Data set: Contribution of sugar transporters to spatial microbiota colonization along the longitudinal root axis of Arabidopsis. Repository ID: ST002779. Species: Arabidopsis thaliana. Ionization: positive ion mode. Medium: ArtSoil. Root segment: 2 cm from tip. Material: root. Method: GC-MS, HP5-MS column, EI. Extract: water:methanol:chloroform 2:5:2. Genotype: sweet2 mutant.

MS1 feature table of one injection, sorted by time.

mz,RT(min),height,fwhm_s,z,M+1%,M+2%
116.1,10.22,1.3e4,1,-,-,-
245.0,10.22,7.0e3,2,1,23,12
74.1,10.22,6.3e3,2,-,-,-
234.1,10.22,4.4e3,1,1,24,10
118.0,10.22,3.6e3,2,-,-,-
146.1,10.22,3.2e3,2,-,-,-
129.0,10.22,2.8e3,2,-,-,-
144.0,10.22,2.7e3,2,-,-,-
220.0,10.22,2.2e3,1,-,-,-
70.0,10.22,2.0e3,2,-,-,-
132.0,10.22,1.8e3,4,-,-,-
60.9,10.22,1.8e3,2,-,-,-
100.0,10.22,2.9e3,2,-,-,-
202.0,10.22,2.8e3,1,1,24,-
159.0,10.22,2.3e3,1,-,-,-
262.0,10.22,1.8e3,2,1,31,-
128.0,10.22,1.7e3,3,-,-,-
221.0,10.22,1.6e3,2,-,-,-
125.0,10.24,2.2e3,2,-,-,-
102.0,10.24,4.2e3,2,-,-,-
218.0,10.24,2.1e3,2,-,-,-
228.0,10.27,3.3e3,2,1,20,12
210.9,10.27,2.0e3,3,-,-,-
174.1,10.29,5.5e3,2,-,-,-
248.1,10.29,5.4e3,1,1,28,18
290.0,10.29,1.8e3,2,-,-,-
185.1,10.32,2.0e3,2,-,-,-
129.0,10.33,2.6e3,2,-,-,-
257.0,10.33,2.2e3,2,-,-,-
129.0,10.38,3.0e3,2,-,-,-
159.0,10.39,2.4e3,2,-,-,-
201.1,10.40,3.1e3,2,1,25,19
70.0,10.40,1.7e3,3,-,-,-
227.0,10.40,2.2e3,2,-,-,-
205.0,10.40,2.0e3,2,1,19,-
257.0,10.44,4.0e3,2,-,-,-
142.0,10.45,3.3e3,2,-,-,-
258.1,10.47,2.0e3,2,-,-,-
156.0,10.50,2.0e3,2,-,-,-
117.0,10.51,6.8e3,3,-,-,-
129.0,10.51,3.1e3,2,-,-,-
132.0,10.51,2.8e3,2,-,-,-
229.1,10.52,8.5e3,2,1,22,-
145.0,10.52,1.7e3,2,-,-,-
146.0,10.52,1.7e3,4,-,-,-
218.1,10.54,6.2e3,1,1,25,11
128.0,10.54,2.0e3,3,-,-,-
142.0,10.54,3.0e3,2,-,-,-
71.0,10.55,1.6e3,3,-,-,-
224.0,10.57,9.6e3,2,1,16,9
283.1,10.57,6.4e3,1,1,30,11
337.1,10.57,3.4e3,2,1,26,18
352.1,10.57,2.5e3,2,1,33,-
157.0,10.58,5.2e3,2,-,-,-
70.0,10.58,2.3e3,2,-,-,-
82.0,10.58,1.9e3,2,-,-,-
83.1,10.58,1.9e3,2,-,-,-
129.0,10.58,7.8e3,2,-,-,-
111.0,10.58,2.6e3,2,-,-,-
115.0,10.60,1.6e3,5,-,-,-
128.0,10.60,2.8e3,2,-,-,-
209.0,10.60,2.2e3,2,1,20,-
243.0,10.61,1.6e3,2,-,-,-
146.0,10.62,1.7e3,2,-,-,-
97.0,10.63,1.9e3,2,-,-,-
350.1,10.64,8.7e3,1,1,35,20
221.0,10.64,1.7e3,2,1,24,-
142.0,10.66,2.6e3,2,-,-,-
144.0,10.66,2.6e3,2,-,-,-
160.0,10.66,1.7e3,3,-,-,-
141.0,10.70,1.9e3,2,-,-,-
255.1,10.72,7.2e3,2,1,25,19
70.0,10.72,2.4e3,2,-,-,-
281.0,10.72,2.8e3,3,1,29,-
110.0,10.72,2.1e3,3,-,-,-
210.9,10.73,2.2e3,2,-,-,-
269.0,10.73,2.0e3,2,-,-,-
299.0,10.73,2.1e3,2,-,-,-
172.0,10.77,3.8e3,1,-,-,-
133.0,10.77,3.8e3,2,-,-,-
173.1,10.77,3.7e3,2,-,-,-
191.0,10.77,3.2e3,2,-,-,-
189.0,10.77,1.9e3,2,1,22,-
128.0,10.77,1.6e3,2,-,-,-
139.1,10.78,6.8e3,1,1,17,-
103.0,10.78,5.9e3,2,-,-,-
229.1,10.78,5.2e3,2,1,25,15
257.0,10.78,1.6e3,2,-,-,-
211.0,10.79,4.4e3,2,1,13,13
179.0,10.79,4.6e3,2,1,16,12
142.0,10.82,5.0e3,1,-,-,-
206.0,10.82,4.4e3,2,-,-,-
283.1,10.82,3.4e3,2,1,27,18
337.1,10.82,2.5e3,1,1,24,-
352.1,10.82,1.6e3,2,1,39,-
100.0,10.83,4.0e3,2,-,-,-
243.0,10.83,2.5e3,2,-,-,-
172.0,10.87,2.5e3,2,-,-,-
97.0,10.87,2.1e3,2,-,-,-
173.1,10.87,3.3e3,2,-,-,-
146.1,10.87,2.0e3,2,-,-,-
262.1,10.88,3.9e3,2,-,-,-
251.0,10.89,4.0e3,2,1,27,-
330.9,10.89,1.9e3,2,1,28,-
207.0,10.89,1.4e4,4,1,21,15
325.0,10.89,1.2e4,2,-,-,-
383.0,10.89,1.0e4,2,1,39,-
222.0,10.89,8.1e3,3,-,-,-
249.0,10.89,4.8e3,2,1,29,-
223.0,10.89,4.6e3,2,-,-,-
285.0,10.89,3.0e3,2,1,24,-
487.1,10.89,3.0e3,2,1,48,-
322.9,10.89,1.9e3,2,-,-,-
87.0,10.89,1.9e3,4,-,-,-
312.9,10.89,1.9e3,1,1,32,23
401.0,10.90,9.4e3,2,1,27,14
385.0,10.90,8.2e3,2,1,37,27
326.0,10.90,5.0e3,2,-,-,-
252.9,10.90,2.3e3,2,1,28,-
294.9,10.90,2.3e3,2,-,-,-
296.9,10.90,2.1e3,2,-,-,-
310.9,10.90,1.8e3,2,-,-,-
271.0,10.90,7.2e3,2,1,25,16
98.0,10.91,2.9e3,2,-,-,-
200.0,10.91,1.6e3,2,-,-,-
70.0,10.91,2.6e3,3,-,-,-
113.0,10.91,1.7e3,4,-,-,-
85.1,10.92,4.1e3,3,-,-,-
115.0,10.92,3.8e3,2,-,-,-
71.1,10.92,5.2e3,2,-,-,-
61.0,10.92,3.7e3,2,-,-,-
99.0,10.92,3.7e3,2,-,-,-
143.0,10.92,1.5e4,2,1,15,19
319.1,10.92,1.5e4,2,1,32,14
116.0,10.92,6.4e3,2,-,-,-
132.0,10.92,4.1e3,2,-,-,-
205.0,10.92,3.8e3,4,-,-,-
151.0,10.92,3.6e3,2,1,19,-
260.0,10.92,3.5e3,2,-,-,-
105.0,10.92,2.4e3,2,-,-,-
161.0,10.92,1.8e3,2,-,-,-
157.0,10.92,1.7e3,3,-,-,-
159.0,10.92,1.6e3,2,-,-,-
299.0,10.92,1.6e3,3,1,23,-
72.1,10.93,1.4e4,2,-,-,-
305.1,10.93,9.9e3,2,-,-,-
203.0,10.93,6.8e3,2,-,-,-
129.0,10.93,6.6e3,4,-,-,-
204.1,10.93,4.9e3,2,-,-,-
163.0,10.93,3.6e3,2,-,-,-
350.1,10.93,2.3e3,2,1,30,22
291.1,10.93,2.8e3,1,-,-,-
155.0,10.93,1.8e3,3,-,-,-
84.0,10.94,3.6e3,3,-,-,-
137.0,10.96,1.6e3,2,-,-,-
243.0,10.96,2.6e3,2,-,-,-
99.1,10.99,5.1e3,3,-,-,-
67.0,10.99,2.5e3,4,-,-,-
97.1,10.99,5.8e3,4,-,-,-
123.1,10.99,3.4e3,2,-,-,-
109.0,10.99,2.3e3,2,-,-,-
81.0,10.99,2.0e3,2,-,-,-
95.0,11.00,1.6e3,2,-,-,-
174.1,11.02,1.4e4,3,1,22,11
89.0,11.02,1.9e3,3,-,-,-
200.0,11.02,1.8e3,2,-,-,-
103.0,11.02,8.4e3,2,-,-,-
86.0,11.02,2.4e3,3,-,-,-
161.1,11.03,8.1e3,2,1,18,13
101.0,11.03,7.1e3,2,-,-,-
66.0,11.03,3.8e3,3,-,-,-
146.0,11.03,3.5e3,2,-,-,-
88.0,11.03,2.9e3,2,-,-,-
201.0,11.03,2.4e3,2,-,-,-
87.0,11.03,2.0e3,2,-,-,-
243.1,11.03,1.5e4,2,1,23,12
115.1,11.03,1.3e4,2,-,-,-
100.1,11.03,1.1e4,2,-,-,-
128.1,11.03,7.8e3,1,-,-,-
172.1,11.03,4.4e3,1,-,-,-
83.0,11.03,2.9e3,2,-,-,-
143.0,11.03,2.5e3,2,-,-,-
145.0,11.03,2.2e3,2,-,-,-
142.0,11.03,2.0e3,2,-,-,-
102.0,11.03,2.0e3,2,-,-,-
61.0,11.03,1.8e3,2,-,-,-
111.0,11.03,1.0e4,2,1,15,-
141.1,11.03,6.0e3,2,-,-,-
129.0,11.03,4.0e3,2,-,-,-
159.0,11.03,3.2e3,2,-,-,-
185.0,11.03,3.2e3,2,-,-,-
204.0,11.03,1.7e3,2,-,-,-
275.1,11.04,4.7e3,2,1,31,12
217.0,11.04,2.0e3,2,-,-,-
227.1,11.04,2.0e3,3,-,-,-
221.0,11.06,8.5e3,2,1,24,13
341.0,11.06,4.9e3,2,1,33,23
355.0,11.06,2.8e3,2,1,32,27
517.2,11.07,2.8e3,1,1,45,26
116.0,11.11,4.4e3,2,-,-,-
71.1,11.11,4.1e3,2,-,-,-
172.0,11.11,2.8e3,2,-,-,-
67.0,11.11,2.4e3,2,-,-,-
142.0,11.11,1.9e3,2,-,-,-
229.1,11.11,1.2e4,2,1,22,-
109.1,11.11,1.2e4,2,-,-,-
96.1,11.11,9.4e3,2,-,-,-
72.0,11.11,7.5e3,2,-,-,-
113.1,11.11,7.4e3,2,1,14,-
132.0,11.11,7.3e3,2,-,-,-
173.1,11.11,6.6e3,2,-,-,-
201.1,11.11,6.5e3,2,1,20,-
214.1,11.11,6.1e3,2,-,-,-
70.1,11.11,5.9e3,2,-,-,-
87.0,11.11,4.2e3,2,-,-,-
137.1,11.11,3.7e3,2,-,-,-
185.1,11.11,3.7e3,2,-,-,-
115.0,11.11,3.2e3,2,-,-,-
82.1,11.11,2.7e3,2,-,-,-
171.0,11.11,2.7e3,2,-,-,-
101.0,11.11,2.6e3,2,-,-,-
81.0,11.11,2.6e3,2,-,-,-
146.0,11.11,2.5e3,2,-,-,-
110.0,11.11,2.3e3,3,-,-,-
227.1,11.11,2.2e3,2,-,-,-
228.1,11.11,2.1e3,2,-,-,-
89.0,11.11,2.1e3,2,-,-,-
105.0,11.11,1.7e3,3,-,-,-
141.1,11.11,9.6e3,2,-,-,-
121.1,11.11,6.3e3,2,1,14,18
95.1,11.11,5.7e3,2,-,-,-
126.0,11.11,4.0e3,2,-,-,-
61.0,11.11,3.2e3,2,1,10,-
93.0,11.11,2.6e3,2,-,-,-
199.0,11.11,2.0e3,2,-,-,-
191.0,11.13,3.5e3,2,-,-,-
174.1,11.15,1.9e3,2,-,-,-
268.0,11.15,1.9e3,2,-,-,-
267.0,11.16,3.8e3,2,-,-,-
349.1,11.16,2.7e3,2,1,20,-
369.1,11.16,2.8e3,2,1,30,12
205.0,11.16,1.8e3,2,-,-,-
217.0,11.17,2.4e3,2,-,-,-
221.0,11.18,5.1e3,2,1,24,16
341.0,11.18,2.4e3,2,-,-,-
114.0,11.20,2.4e3,2,-,-,-
128.1,11.23,9.0e3,2,-,-,-
217.1,11.23,1.4e4,2,-,-,-
348.1,11.23,2.2e3,1,-,-,-
208.0,11.23,2.6e3,2,-,-,-
317.1,11.23,1.6e3,2,-,-,-
293.1,11.24,3.9e3,2,-,-,-
205.0,11.24,3.1e3,2,-,-,-
189.1,11.24,9.4e3,2,-,-,-
203.0,11.24,6.8e3,2,-,-,-
103.0,11.24,5.3e3,4,-,-,-
118.0,11.24,3.4e3,2,-,-,-
98.0,11.24,2.7e3,3,-,-,-
164.0,11.24,1.9e3,1,-,-,-
246.0,11.24,1.7e3,2,-,-,-
306.1,11.25,1.5e4,2,1,28,15
216.1,11.25,1.4e4,2,-,-,-
130.0,11.25,8.8e3,4,-,-,-
292.1,11.25,8.7e3,2,-,-,-
163.1,11.25,6.9e3,2,-,-,-
142.1,11.25,6.8e3,2,-,-,-
70.0,11.25,6.0e3,2,-,-,-
132.0,11.25,5.7e3,2,-,-,-
115.0,11.25,5.4e3,2,-,-,-
172.1,11.25,5.3e3,2,-,-,-
349.1,11.25,5.1e3,2,1,37,15
245.0,11.25,4.7e3,2,-,-,-
244.1,11.25,4.7e3,1,-,-,-
221.1,11.25,4.1e3,2,-,-,-
160.1,11.25,3.5e3,2,-,-,-
143.0,11.25,3.4e3,3,-,-,-
116.0,11.25,3.3e3,2,-,-,-
191.0,11.25,3.3e3,2,-,-,-
144.0,11.25,2.7e3,2,-,-,-
135.0,11.25,2.4e3,3,-,-,-
171.0,11.25,1.8e3,3,-,-,-
149.0,11.25,1.4e4,3,1,14,7
131.0,11.25,1.1e4,4,-,-,-
334.1,11.25,9.2e3,2,1,27,15
190.1,11.25,5.0e3,2,-,-,-
119.0,11.25,3.5e3,2,-,-,-
99.1,11.25,2.7e3,3,-,-,-
72.1,11.25,9.1e3,3,-,-,-
86.0,11.26,3.8e3,3,-,-,-
274.0,11.26,1.6e3,2,-,-,-
214.0,11.26,5.1e3,2,-,-,-
66.0,11.26,4.7e3,3,-,-,-
112.0,11.26,3.2e3,2,-,-,-
93.5,11.26,3.1e3,2,-,-,-
61.0,11.26,2.9e3,4,-,-,-
113.0,11.26,2.1e3,3,-,-,-
121.5,11.27,1.2e4,2,-,-,-
154.0,11.27,5.6e3,2,-,-,-
273.1,11.27,4.1e3,2,-,-,-
228.1,11.27,3.8e3,2,-,-,-
141.0,11.27,3.2e3,2,-,-,-
71.0,11.27,2.3e3,3,-,-,-
105.0,11.27,1.6e3,6,-,-,-
215.0,11.27,1.6e3,3,-,-,-
140.0,11.27,8.5e3,2,-,-,-
67.0,11.27,2.6e3,3,-,-,-
229.1,11.27,1.8e3,2,-,-,-
129.0,11.27,4.2e3,4,-,-,-
85.0,11.27,3.3e3,3,-,-,-
146.1,11.28,4.4e3,2,-,-,-
237.1,11.28,3.5e3,2,-,-,-
254.0,11.28,1.7e3,2,-,-,-
283.1,11.28,2.5e3,2,1,23,24
173.1,11.28,2.5e3,2,-,-,-
170.0,11.28,1.6e3,4,-,-,-
276.1,11.28,5.4e3,2,1,28,7
201.0,11.28,1.9e3,1,-,-,-
248.1,11.28,1.7e3,2,-,-,-
186.0,11.29,6.8e3,2,1,17,-
297.1,11.29,2.4e3,2,1,23,-
224.0,11.29,1.7e3,1,-,-,-
139.0,11.29,1.6e3,4,-,-,-
142.0,11.32,7.4e3,2,-,-,-
247.1,11.32,3.3e3,2,-,-,-
144.9,11.32,2.4e3,2,-,-,-
355.0,11.32,2.1e3,2,1,34,22
102.0,11.32,2.1e3,2,-,-,-
86.0,11.33,1.2e4,2,-,-,-
216.1,11.33,9.0e3,2,-,-,-
143.0,11.33,9.0e3,2,-,-,-
246.1,11.33,8.7e3,2,-,-,-
100.0,11.33,8.5e3,2,-,-,-
221.0,11.33,5.7e3,2,1,25,16
146.1,11.33,4.3e3,2,-,-,-
144.2,11.33,3.3e3,2,-,-,-
214.0,11.33,2.9e3,2,-,-,-
217.0,11.33,2.4e3,2,-,-,-
68.0,11.33,1.8e3,2,-,-,-
341.0,11.33,1.7e3,2,-,-,-
172.1,11.33,6.7e3,2,-,-,-
114.0,11.33,2.2e3,2,-,-,-
218.0,11.33,1.7e3,2,-,-,-
71.0,11.34,1.9e3,6,-,-,-
299.0,11.36,2.4e3,2,-,-,-
144.1,11.38,6.4e3,2,-,-,-
95.0,11.38,3.8e3,2,-,-,-
116.0,11.38,3.3e3,2,-,-,-
119.0,11.38,2.6e3,2,-,-,-
115.1,11.38,1.2e4,2,-,-,-
252.0,11.38,4.5e3,2,-,-,-
96.1,11.38,3.6e3,2,-,-,-
201.1,11.38,3.6e3,2,-,-,-
110.0,11.38,3.3e3,3,-,-,-
84.0,11.38,3.0e3,2,-,-,-
211.0,11.38,1.8e3,3,-,-,-
128.0,11.38,1.6e3,4,-,-,-
111.1,11.39,1.3e4,2,1,14,28
131.0,11.39,1.0e4,3,-,-,-
139.1,11.39,1.0e4,2,1,19,25
216.1,11.39,8.5e3,2,-,-,-
132.0,11.39,7.4e3,2,-,-,-
85.0,11.39,3.2e3,2,-,-,-
185.0,11.39,2.2e3,2,-,-,-
228.1,11.39,1.9e3,2,-,-,-
121.0,11.39,1.8e3,2,1,16,-
143.0,11.39,1.0e4,2,-,-,-
109.1,11.39,9.1e3,2,-,-,-
215.1,11.39,5.1e3,2,-,-,-
217.1,11.39,4.4e3,2,-,-,-
129.0,11.39,3.5e3,3,-,-,-
87.0,11.39,3.1e3,2,-,-,-
145.0,11.39,2.3e3,2,-,-,-
61.0,11.39,2.2e3,4,-,-,-
257.1,11.40,2.3e3,4,-,-,-
171.1,11.40,9.1e3,2,-,-,-
100.0,11.40,3.8e3,2,-,-,-
329.1,11.40,2.5e3,2,1,31,27
172.0,11.40,2.3e3,2,-,-,-
199.0,11.40,2.3e3,2,-,-,-
206.0,11.41,1.7e3,2,-,-,-
107.0,11.45,3.7e3,46,-,-,-
221.1,11.46,5.7e3,2,-,-,-
278.2,11.46,9.2e3,2,1,32,11
222.0,11.46,1.8e3,2,-,-,-
146.0,11.47,2.3e3,2,-,-,-
120.0,11.47,3.8e3,2,-,-,-
243.1,11.48,3.2e3,2,1,26,-
245.0,11.49,2.0e3,2,-,-,-
211.0,11.51,1.6e3,2,-,-,-
327.0,11.51,2.2e3,2,-,-,-
342.1,11.51,9.9e3,1,1,34,19
232.1,11.52,2.0e3,2,-,-,-
142.1,11.52,1.9e3,2,-,-,-
221.0,11.53,2.0e3,2,-,-,-
447.1,11.53,4.7e3,2,1,41,-
205.1,11.53,5.2e3,2,-,-,-
117.0,11.53,4.5e3,3,-,-,-
143.0,11.53,2.0e3,3,-,-,-
102.0,11.53,1.8e3,2,-,-,-
292.1,11.54,1.0e4,2,1,29,16
